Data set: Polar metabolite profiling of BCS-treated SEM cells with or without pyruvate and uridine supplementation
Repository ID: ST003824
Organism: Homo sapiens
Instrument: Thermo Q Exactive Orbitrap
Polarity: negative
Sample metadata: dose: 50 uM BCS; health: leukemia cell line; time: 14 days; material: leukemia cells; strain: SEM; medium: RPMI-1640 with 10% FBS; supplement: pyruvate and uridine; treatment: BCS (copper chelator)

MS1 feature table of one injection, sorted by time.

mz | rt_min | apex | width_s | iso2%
507.034 | 7.23 | 8.9e4 | 9 | -
281.028 | 7.23 | 8.5e4 | 10 | -
619.040 | 7.23 | 7.7e4 | 6 | -
261.006 | 7.23 | 6.3e4 | 4 | -
549.025 | 7.23 | 6.1e4 | 30 | -
402.107 | 7.23 | 6.0e4 | 7 | -
586.993 | 7.25 | 7.7e5 | 3 | -
260.992 | 7.25 | 3.9e5 | 3 | -
275.979 | 7.25 | 2.1e5 | 7 | -
426.938 | 7.25 | 1.8e5 | 3 | -
303.975 | 7.25 | 1.4e5 | 3 | -
321.985 | 7.25 | 1.0e5 | 3 | -
143.108 | 7.25 | 9.4e5 | 44 | -
275.013 | 7.25 | 5.6e5 | 3 | -
362.993 | 7.25 | 4.3e5 | 3 | -
229.987 | 7.25 | 4.0e5 | 3 | -
228.013 | 7.25 | 1.7e5 | 3 | -
298.003 | 7.25 | 9.7e4 | 8 | -
113.061 | 7.25 | 8.3e4 | 53 | -
269.212 | 7.25 | 6.9e4 | 9 | -
361.040 | 7.25 | 6.9e4 | 9 | -
608.974 | 7.25 | 6.3e4 | 7 | -
343.029 | 7.27 | 1.5e5 | 9 | -
305.051 | 7.27 | 9.3e4 | 13 | -
138.002 | 7.28 | 1.1e6 | 21 | -
171.139 | 7.28 | 5.2e5 | 138 | -
356.998 | 7.28 | 1.4e5 | 33 | -
169.087 | 7.28 | 1.1e5 | 60 | -
525.045 | 7.28 | 9.0e4 | 12 | -
199.134 | 7.28 | 8.1e4 | 12 | -
291.160 | 7.28 | 6.4e4 | 9 | -
120.070 | 7.30 | 1.0e6 | 13 | -
87.045 | 7.30 | 3.3e5 | 138 | -
159.066 | 7.30 | 1.1e5 | 62 | -
207.023 | 7.30 | 9.4e4 | 45 | -
183.000 | 7.30 | 8.8e4 | 24 | -
255.062 | 7.30 | 8.0e4 | 10 | -
387.018 | 7.30 | 7.2e4 | 15 | -
183.012 | 7.30 | 5.7e4 | 10 | -
123.015 | 7.33 | 1.0e6 | 38 | -
124.023 | 7.33 | 4.4e5 | 62 | -
229.986 | 7.33 | 3.8e5 | 3 | -
265.056 | 7.33 | 2.5e5 | 10 | -
308.981 | 7.33 | 1.8e5 | 7 | -
460.078 | 7.33 | 1.7e5 | 19 | -
164.989 | 7.33 | 1.6e5 | 18 | -
371.066 | 7.33 | 1.4e5 | 54 | -
215.020 | 7.33 | 1.4e5 | 9 | -
416.947 | 7.33 | 1.3e5 | 3 | -
276.987 | 7.33 | 1.1e5 | 3 | -
273.976 | 7.33 | 1.1e5 | 6 | -
275.979 | 7.33 | 1.0e5 | 4 | -
199.098 | 7.33 | 9.1e4 | 56 | -
303.974 | 7.33 | 9.0e4 | 4 | -
131.071 | 7.33 | 7.8e4 | 95 | -
155.071 | 7.33 | 7.5e4 | 53 | -
587.994 | 7.33 | 6.4e4 | 4 | -
461.074 | 7.35 | 6.7e5 | 18 | 6
303.036 | 7.35 | 1.3e5 | 21 | -
380.986 | 7.35 | 7.6e5 | 28 | -
379.978 | 7.35 | 1.7e5 | 27 | -
185.112 | 7.35 | 1.2e5 | 53 | -
133.014 | 7.35 | 6.8e4 | 12 | -
75.009 | 7.38 | 9.2e5 | 63 | -
171.030 | 7.38 | 7.7e5 | 27 | -
80.965 | 7.38 | 6.8e5 | 22 | -
355.052 | 7.38 | 1.1e5 | 13 | -
625.951 | 7.38 | 9.8e4 | 6 | -
527.043 | 7.38 | 8.3e4 | 33 | -
584.977 | 7.38 | 7.5e4 | 6 | -
298.047 | 7.38 | 6.8e4 | 54 | -
304.036 | 7.38 | 6.0e4 | 18 | -
112.988 | 7.40 | 6.2e5 | 12 | -
479.085 | 7.40 | 2.6e5 | 18 | -
151.061 | 7.40 | 1.1e5 | 13 | -
531.116 | 7.40 | 8.2e4 | 13 | -
200.986 | 7.40 | 6.5e4 | 53 | -
170.028 | 7.40 | 6.3e4 | 10 | -
478.090 | 7.40 | 6.2e4 | 15 | -
93.034 | 7.43 | 2.0e5 | 50 | -
113.024 | 7.43 | 1.2e5 | 53 | -
131.023 | 7.43 | 9.6e4 | 20 | -
487.094 | 7.43 | 9.1e4 | 21 | -
179.056 | 7.43 | 8.3e4 | 9 | -
323.043 | 7.43 | 8.1e4 | 15 | -
219.032 | 7.43 | 8.0e4 | 12 | -
111.020 | 7.43 | 7.1e4 | 30 | -
305.032 | 7.45 | 2.5e5 | 15 | -
71.014 | 7.45 | 3.0e5 | 24 | -
223.028 | 7.45 | 2.6e5 | 53 | -
169.000 | 7.45 | 1.6e5 | 42 | -
235.170 | 7.45 | 1.2e5 | 53 | -
453.088 | 7.45 | 1.1e5 | 16 | -
149.009 | 7.45 | 9.2e4 | 48 | -
375.074 | 7.45 | 8.5e4 | 12 | -
152.981 | 7.45 | 8.1e4 | 19 | -
398.058 | 7.45 | 8.0e4 | 37 | -
187.061 | 7.45 | 6.0e4 | 6 | -
469.084 | 7.45 | 5.9e4 | 21 | -
347.026 | 7.47 | 2.9e5 | 36 | -
168.009 | 7.48 | 2.6e5 | 44 | -
476.085 | 7.48 | 1.6e5 | 16 | -
127.076 | 7.48 | 1.3e5 | 62 | -
205.160 | 7.48 | 1.2e5 | 57 | -
215.067 | 7.48 | 7.5e4 | 11 | -
130.998 | 7.48 | 7.3e4 | 42 | -
211.134 | 7.48 | 6.3e4 | 18 | -
206.031 | 7.50 | 1.1e6 | 29 | -
95.980 | 7.50 | 1.5e5 | 62 | -
158.127 | 7.50 | 1.4e5 | 54 | -
197.977 | 7.50 | 1.2e5 | 20 | -
135.045 | 7.50 | 9.0e4 | 47 | -
303.045 | 7.50 | 7.5e4 | 26 | -
407.047 | 7.50 | 7.4e4 | 7 | -
549.986 | 7.50 | 7.1e4 | 15 | -
117.056 | 7.50 | 7.0e4 | 45 | -
480.088 | 7.50 | 5.7e4 | 15 | -
138.986 | 7.53 | 8.1e5 | 6 | -
229.986 | 7.53 | 4.2e5 | 3 | -
297.047 | 7.53 | 3.8e5 | 54 | -
426.937 | 7.53 | 3.0e5 | 3 | -
586.993 | 7.53 | 3.0e5 | 3 | -
260.993 | 7.53 | 2.2e5 | 3 | -
276.987 | 7.53 | 2.1e5 | 5 | -
350.976 | 7.53 | 2.0e5 | 3 | -
189.091 | 7.53 | 1.9e5 | 12 | -
275.979 | 7.53 | 1.3e5 | 3 | -
273.976 | 7.53 | 1.3e5 | 3 | -
291.008 | 7.53 | 1.3e5 | 18 | -
625.952 | 7.53 | 1.2e5 | 3 | -
584.977 | 7.53 | 9.6e4 | 4 | -
228.013 | 7.53 | 9.5e4 | 3 | -
168.984 | 7.53 | 9.5e4 | 38 | -
395.172 | 7.53 | 9.2e4 | 6 | -
127.040 | 7.53 | 9.1e4 | 51 | -
141.092 | 7.53 | 8.8e4 | 51 | -
261.980 | 7.53 | 6.3e4 | 3 | -
394.751 | 7.53 | 5.9e4 | 5 | -
406.044 | 7.55 | 3.9e5 | 34 | -
425.057 | 7.55 | 1.2e5 | 15 | -
405.048 | 7.55 | 1.3e5 | 27 | -
390.982 | 7.55 | 1.1e5 | 32 | -
151.994 | 7.55 | 1.1e5 | 50 | -
212.075 | 7.55 | 8.7e4 | 14 | -
183.013 | 7.55 | 6.1e4 | 8 | -
129.024 | 7.55 | 5.7e4 | 6 | -
166.054 | 7.58 | 3.7e5 | 53 | -
407.063 | 7.58 | 1.1e5 | 38 | -
335.000 | 7.58 | 9.4e4 | 18 | -
153.992 | 7.58 | 6.6e4 | 6 | -
423.064 | 7.60 | 5.7e4 | 27 | -
157.123 | 7.60 | 1.2e6 | 144 | -
127.004 | 7.60 | 2.3e5 | 44 | -
330.047 | 7.60 | 1.9e5 | 22 | -
249.149 | 7.60 | 1.3e5 | 56 | -
144.111 | 7.60 | 1.1e5 | 53 | -
170.994 | 7.60 | 9.7e4 | 14 | -
261.149 | 7.60 | 9.6e4 | 51 | -
81.046 | 7.60 | 6.7e4 | 26 | -
423.070 | 7.60 | 6.7e4 | 21 | -
257.030 | 7.60 | 6.2e4 | 11 | -
121.029 | 7.63 | 8.7e5 | 23 | -
115.076 | 7.63 | 7.5e5 | 30 | -
129.092 | 7.63 | 3.7e5 | 138 | -
408.047 | 7.63 | 2.1e5 | 54 | -
74.991 | 7.63 | 1.7e5 | 54 | -
426.937 | 7.63 | 1.6e5 | 4 | -
424.054 | 7.63 | 1.4e5 | 31 | -
784.154 | 7.63 | 1.3e5 | 11 | -
197.996 | 7.63 | 1.2e5 | 44 | -
149.046 | 7.63 | 9.5e4 | 26 | -
93.019 | 7.63 | 7.8e4 | 23 | -
199.134 | 7.63 | 6.8e4 | 29 | -
220.147 | 7.63 | 6.2e4 | 6 | -
129.024 | 7.63 | 6.1e4 | 6 | -
307.989 | 7.65 | 1.5e5 | 5 | -
229.986 | 7.65 | 2.5e5 | 4 | -
162.041 | 7.65 | 1.9e5 | 42 | -
350.976 | 7.65 | 1.5e5 | 3 | -
249.170 | 7.65 | 9.3e4 | 33 | -
152.981 | 7.65 | 8.1e4 | 17 | -
163.113 | 7.65 | 6.7e4 | 35 | -
99.045 | 7.65 | 6.5e4 | 39 | -
103.040 | 7.65 | 5.9e4 | 20 | -
229.959 | 7.65 | 5.8e4 | 11 | -
183.103 | 7.68 | 9.2e4 | 54 | -
189.052 | 7.68 | 8.1e4 | 32 | -
193.072 | 7.71 | 1.4e5 | 14 | -
241.145 | 7.71 | 6.9e4 | 22 | -
399.041 | 7.73 | 7.9e4 | 23 | -
93.001 | 7.73 | 7.9e4 | 24 | -
133.087 | 7.73 | 6.3e4 | 39 | -
191.011 | 7.73 | 6.1e4 | 15 | -
221.082 | 7.73 | 5.7e4 | 5 | -
323.062 | 7.75 | 2.1e5 | 24 | -
274.000 | 7.76 | 2.0e5 | 6 | -
394.938 | 7.76 | 1.4e5 | 6 | -
118.014 | 7.76 | 7.5e4 | 65 | -
112.988 | 7.78 | 6.1e5 | 8 | -
229.986 | 7.78 | 2.4e5 | 6 | -
